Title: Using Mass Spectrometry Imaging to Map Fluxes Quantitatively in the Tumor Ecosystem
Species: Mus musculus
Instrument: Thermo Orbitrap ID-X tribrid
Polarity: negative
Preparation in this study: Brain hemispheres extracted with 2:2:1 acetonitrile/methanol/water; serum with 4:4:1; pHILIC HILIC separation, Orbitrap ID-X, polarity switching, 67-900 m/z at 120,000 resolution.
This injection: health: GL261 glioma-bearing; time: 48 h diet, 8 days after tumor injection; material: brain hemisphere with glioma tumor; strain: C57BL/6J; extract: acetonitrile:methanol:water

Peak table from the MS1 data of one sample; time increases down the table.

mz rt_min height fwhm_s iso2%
116.072 10.91 1.9e3 12 -
195.906 10.91 1.9e3 12 -
102.020 10.91 1.5e3 8 -
90.010 10.91 1.4e3 184 -
392.877 10.95 2.4e4 223 -
88.040 10.95 8.8e3 98 -
95.980 10.95 8.3e3 20 -
105.936 10.95 7.7e3 29 -
550.831 10.95 5.4e3 92 -
92.025 10.95 4.6e3 37 -
724.831 10.95 3.0e3 31 -
200.953 10.95 2.9e3 20 -
162.982 10.95 2.7e3 41 -
99.926 10.95 2.6e3 18 -
434.833 10.95 2.6e3 131 -
124.040 10.95 2.4e3 49 -
452.844 10.95 2.2e3 78 -
116.959 10.95 1.6e3 8 -
450.876 10.95 1.3e3 27 -
96.977 10.98 5.2e3 14 -
117.019 10.98 2.4e3 31 -
388.877 10.98 2.2e3 180 -
143.108 10.98 1.6e3 110 -
147.030 10.98 1.5e3 14 -
87.009 11.01 7.5e3 25 -
142.051 11.01 2.0e3 39 -
610.926 11.01 1.4e3 12 -
145.098 11.04 8.9e3 8 -
92.022 11.04 8.4e3 72 -
85.030 11.04 4.1e3 31 -
611.911 11.04 1.5e3 12 -
343.044 11.08 3.3e3 16 -
179.056 11.08 2.0e3 18 -
414.859 11.11 8.9e3 188 -
461.867 11.11 2.3e3 122 -
129.056 11.11 2.0e3 29 -
672.990 11.11 1.8e3 14 -
149.047 11.11 1.6e3 23 -
86.975 11.14 1.7e4 41 -
94.990 11.14 6.4e3 8 -
90.971 11.14 5.8e3 20 -
75.962 11.14 4.7e3 43 -
172.958 11.14 3.3e3 25 -
632.779 11.14 2.2e3 73 -
84.009 11.14 1.6e3 55 -
78.967 11.14 1.5e3 16 -
88.004 11.14 1.4e3 41 -
74.991 11.17 2.2e3 12 -
394.873 11.17 2.1e3 194 -
116.072 11.17 2.0e3 27 -
127.897 11.17 1.7e3 20 -
129.019 11.17 1.7e3 31 -
166.957 11.17 1.6e3 31 -
131.035 11.17 1.5e3 104 -
105.936 11.21 7.2e3 12 -
76.969 11.21 5.9e3 8 -
80.965 11.21 3.6e3 69 -
96.977 11.27 5.7e3 12 -
99.926 11.27 3.6e3 14 -
88.988 11.27 3.1e3 14 -
564.841 11.27 1.9e3 31 -
117.929 11.27 1.9e3 20 -
111.020 11.27 1.8e3 29 -
101.024 11.30 1.8e4 47 -
166.054 11.30 7.2e3 33 -
158.950 11.30 5.6e3 28 -
90.028 11.30 4.1e3 41 -
102.056 11.30 3.6e3 18 -
121.041 11.30 3.4e3 51 -
127.015 11.30 1.5e3 47 -
393.878 11.30 1.3e3 14 -
252.934 11.34 2.0e4 190 -
92.022 11.34 8.5e3 20 -
176.961 11.34 8.3e3 26 -
175.960 11.34 7.9e3 67 -
294.890 11.34 6.9e3 157 -
98.025 11.34 5.0e3 37 -
549.849 11.34 4.6e3 59 -
91.040 11.34 4.2e3 25 -
274.916 11.34 4.0e3 139 -
116.035 11.34 2.2e3 142 -
666.857 11.34 2.1e3 43 -
94.001 11.34 1.9e3 73 -
113.036 11.34 1.8e3 49 -
236.928 11.34 1.8e3 18 -
352.893 11.34 1.5e3 53 -
191.020 11.37 2.6e4 16 -
85.030 11.37 4.5e3 79 -
96.009 11.37 2.3e3 100 -
116.072 11.37 2.1e3 14 -
95.980 11.40 8.6e3 41 -
161.045 11.40 1.4e3 112 -
91.021 11.44 2.9e4 26 -
272.883 11.44 7.7e3 10 -
195.906 11.44 6.9e3 8 -
114.935 11.44 4.5e3 8 -
154.947 11.44 4.1e3 39 -
131.082 11.44 2.8e3 10 -
179.056 11.44 2.4e3 33 -
129.019 11.44 1.7e3 51 -
